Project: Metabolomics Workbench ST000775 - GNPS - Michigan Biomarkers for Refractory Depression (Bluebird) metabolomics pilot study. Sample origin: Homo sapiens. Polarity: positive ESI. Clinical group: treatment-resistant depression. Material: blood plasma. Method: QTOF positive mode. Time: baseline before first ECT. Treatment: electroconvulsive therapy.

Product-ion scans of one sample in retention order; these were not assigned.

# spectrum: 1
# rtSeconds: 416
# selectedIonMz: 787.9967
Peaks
(86.0978,45);
(124.9999,112);
(184.0730,1000);
(184.9630,52);
(185.0754,360);
(525.3723,34);
(785.0784,107)

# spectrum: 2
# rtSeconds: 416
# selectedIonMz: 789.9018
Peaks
(124.9993,38);
(184.0732,1000);
(185.0759,494);
(186.0774,356);
(187.0802,53);
(787.0774,88)

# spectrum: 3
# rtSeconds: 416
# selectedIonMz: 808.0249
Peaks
(146.9825,31);
(184.0728,582);
(185.0749,78);
(603.5337,57);
(625.5140,213);
(749.5056,299);
(786.5939,766);
(787.5981,1000);
(788.6022,323)

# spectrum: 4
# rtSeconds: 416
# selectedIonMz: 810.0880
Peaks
(124.9997,42);
(184.0734,1000);
(807.9974,79);
(808.5783,32)

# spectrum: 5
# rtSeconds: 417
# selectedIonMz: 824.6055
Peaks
(162.9562,6);
(184.0730,120);
(765.4767,116);
(811.6062,5);
(821.9713,5);
(824.6001,1000)

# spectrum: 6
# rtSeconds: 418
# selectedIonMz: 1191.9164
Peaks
(184.0731,112);
(786.5977,1000);
(787.5999,645);
(788.6014,129);
(808.5787,167);
(809.5797,233);
(810.5955,574);
(811.5983,287)

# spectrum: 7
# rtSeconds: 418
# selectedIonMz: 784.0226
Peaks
(124.9994,30);
(184.0735,1000);
(185.0767,59);
(780.5659,31)

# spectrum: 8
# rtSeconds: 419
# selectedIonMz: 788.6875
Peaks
(125.0002,69);
(184.0737,1000);
(185.0763,541);
(186.0780,293);
(786.0773,168)

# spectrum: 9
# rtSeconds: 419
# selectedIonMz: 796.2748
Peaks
(184.0737,681);
(185.0757,51);
(786.5991,610);
(787.6024,1000);
(788.6040,633);
(789.6060,41)

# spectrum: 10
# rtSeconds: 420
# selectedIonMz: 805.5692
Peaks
(184.0728,79);
(185.0772,16);
(186.0747,6);
(443.2579,7);
(447.2993,11);
(452.3283,6);
(502.3297,128);
(504.3221,7);
(506.3535,105);
(508.3965,6);
(521.2912,6);
(603.5316,54);
(622.5286,6);
(663.4358,49);
(663.9374,5);
(664.2569,6);
(664.2794,6);
(665.4458,7);
(746.5059,13);
(746.5366,11);
(765.4693,21);
(786.5983,67);
(787.5979,17);
(802.9828,6);
(805.5699,1000)

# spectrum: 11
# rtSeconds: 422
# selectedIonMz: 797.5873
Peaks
(184.0735,1000);
(185.0765,56);
(625.5158,47);
(749.5048,64);
(779.6390,32);
(786.5962,424);
(787.6026,44);
(795.0795,41)

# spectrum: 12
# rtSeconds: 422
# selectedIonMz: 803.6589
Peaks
(184.0736,325);
(743.5745,43);
(744.5876,60);
(745.5893,857);
(803.6552,1000)
